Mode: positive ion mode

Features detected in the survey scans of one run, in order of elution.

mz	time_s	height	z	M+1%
178.998	409	1.8e1	-	-
300.868	409	1.0e1	-	-
153.131	409	9.1e0	-	-
100.158	409	5.1e0	-	-
108.964	410	1.9e1	-	-
267.909	410	1.2e1	-	-
111.525	410	1.0e1	-	-
266.899	410	1.0e1	-	-
102.012	410	8.1e0	-	-
100.260	410	8.1e0	-	-
147.951	411	1.8e1	-	-
184.930	411	1.6e1	-	-
183.926	412	1.5e1	-	-
153.960	412	1.3e1	-	-
332.853	412	6.1e0	-	-
100.842	412	3.0e0	-	-
142.998	413	1.9e1	-	-
158.006	413	1.3e1	-	-
109.514	413	5.1e0	-	-
225.435	414	5.1e0	-	-
121.960	414	5.1e0	-	-
108.518	415	1.1e1	-	-
118.968	416	8.1e0	-	-
100.570	417	3.1e0	-	-
153.968	418	1.1e1	-	-
110.958	418	6.1e0	-	-
271.898	418	5.1e0	-	-
285.858	418	4.1e0	-	-
112.960	419	1.7e1	-	-
153.131	419	1.2e1	-	-
108.522	419	8.1e0	-	-
144.964	419	7.2e0	-	-
243.897	420	1.8e1	-	-
298.871	420	1.1e1	-	-
111.522	420	8.1e0	-	-
335.832	420	6.1e0	-	-
149.995	421	8.1e0	-	-
147.958	422	1.1e1	-	-
124.962	424	1.3e1	-	-
155.006	424	1.0e1	-	-
259.869	426	1.2e1	-	-
128.037	427	7.1e0	-	-
223.078	427	5.1e0	-	-
100.067	427	4.1e0	-	-
181.933	429	1.1e1	-	-
171.157	429	8.1e0	-	-
282.061	430	3.0e0	-	-
188.433	430	3.0e0	-	-
118.964	431	9.1e0	-	-
146.961	431	8.1e0	-	-
380.853	431	6.1e0	-	-
135.977	432	1.9e1	-	-
252.861	432	1.1e1	-	-
256.851	432	6.1e0	-	-
153.961	434	1.3e1	-	-
293.901	434	9.1e0	-	-
110.982	435	1.1e1	-	-
281.058	435	8.1e0	-	-
158.006	436	1.3e1	-	-
267.905	436	1.1e1	-	-
223.997	436	9.1e0	-	-
601.305	436	8.1e0	-	-
178.998	437	2.0e1	-	-
108.519	438	1.1e1	-	-
179.074	438	8.1e0	-	-
391.293	438	7.1e0	-	-
126.970	439	1.4e1	-	-
181.927	440	1.5e1	-	-
109.517	440	5.1e0	-	-
343.890	442	4.1e0	-	-
100.967	443	1.8e1	-	-
303.859	443	9.1e0	-	-
103.965	443	8.1e0	-	-
402.794	443	4.1e0	-	-
149.991	444	6.1e0	-	-
102.963	444	5.1e0	-	-
441.799	445	9.1e0	-	-
101.077	446	8.1e0	-	-
184.933	448	1.7e1	-	-
116.971	448	1.3e1	-	-
153.968	449	1.8e1	-	-
158.011	449	1.7e1	-	-
149.938	449	1.1e1	-	-
111.526	449	8.1e0	-	-
130.971	452	1.8e1	-	-
252.872	452	9.1e0	-	-
126.974	453	1.1e1	-	-
391.288	453	1.0e1	-	-
179.082	453	7.1e0	-	-
110.978	454	1.1e1	-	-
302.867	455	1.9e1	-	-
111.522	455	6.1e0	-	-
102.509	456	1.9e1	-	-
153.961	456	1.5e1	-	-
254.871	456	6.1e0	-	-
444.863	456	3.0e0	-	-
111.972	457	1.0e1	-	-
185.989	458	1.1e1	-	-
293.897	458	9.1e0	-	-
202.433	458	5.1e0	-	-
